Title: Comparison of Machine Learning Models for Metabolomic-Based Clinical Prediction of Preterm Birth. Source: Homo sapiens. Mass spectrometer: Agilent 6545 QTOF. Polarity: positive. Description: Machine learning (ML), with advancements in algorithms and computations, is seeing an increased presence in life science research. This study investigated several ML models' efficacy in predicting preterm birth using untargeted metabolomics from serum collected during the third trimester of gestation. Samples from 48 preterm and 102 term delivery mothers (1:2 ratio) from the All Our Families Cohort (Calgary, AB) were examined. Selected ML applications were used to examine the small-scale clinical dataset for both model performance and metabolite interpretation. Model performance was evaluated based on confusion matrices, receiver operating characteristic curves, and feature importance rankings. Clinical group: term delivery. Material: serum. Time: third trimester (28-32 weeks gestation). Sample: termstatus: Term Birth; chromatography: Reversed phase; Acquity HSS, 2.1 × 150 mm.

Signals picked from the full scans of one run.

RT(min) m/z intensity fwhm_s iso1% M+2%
7.26 238.132 3.0e4 3 21 -
7.26 201.148 2.9e4 3 8 -
7.26 347.208 1.3e4 2 31 -
7.26 219.159 7.6e3 3 11 -
7.26 235.130 6.7e3 5 13 -
7.26 309.166 4.7e3 4 14 -
7.26 320.100 4.7e3 4 10 -
7.26 131.001 4.5e3 5 - -
7.27 149.570 1.2e4 4 - -
7.27 303.111 9.6e3 4 10 -
7.27 241.140 6.6e3 4 10 -
7.30 499.250 5.5e3 4 24 -
7.34 213.146 6.1e3 4 10 -
7.35 351.177 6.6e4 3 11 1
7.35 207.135 2.1e4 4 - -
7.36 261.110 4.3e5 4 11 1
7.37 395.204 1.9e5 4 14 1
7.38 337.161 5.9e3 4 14 -
7.39 274.273 9.9e3 3 16 -
7.40 227.126 1.4e5 3 7 1
7.41 332.182 4.9e3 3 18 -
7.43 522.266 1.1e4 4 14 -
7.43 347.209 3.5e5 4 34 -
7.43 238.133 2.3e5 5 20 -
7.43 241.141 7.9e4 5 7 1
7.43 201.148 4.1e4 4 8 -
7.43 303.111 3.7e4 6 - -
7.43 490.222 3.5e4 4 19 3
7.43 219.159 1.4e4 4 - -
7.43 246.118 7.7e3 4 23 -
7.43 459.291 6.2e3 4 17 -
7.43 461.267 5.9e3 4 - -
7.43 339.218 5.8e3 4 44 -
7.43 127.112 5.1e3 8 - -
7.43 247.119 4.9e3 5 33 -
7.43 481.274 4.3e3 4 22 -
7.44 538.253 3.1e4 4 16 2
7.45 521.263 6.5e4 5 - -
7.45 320.101 1.7e4 5 - -
7.45 275.116 5.7e3 4 12 -
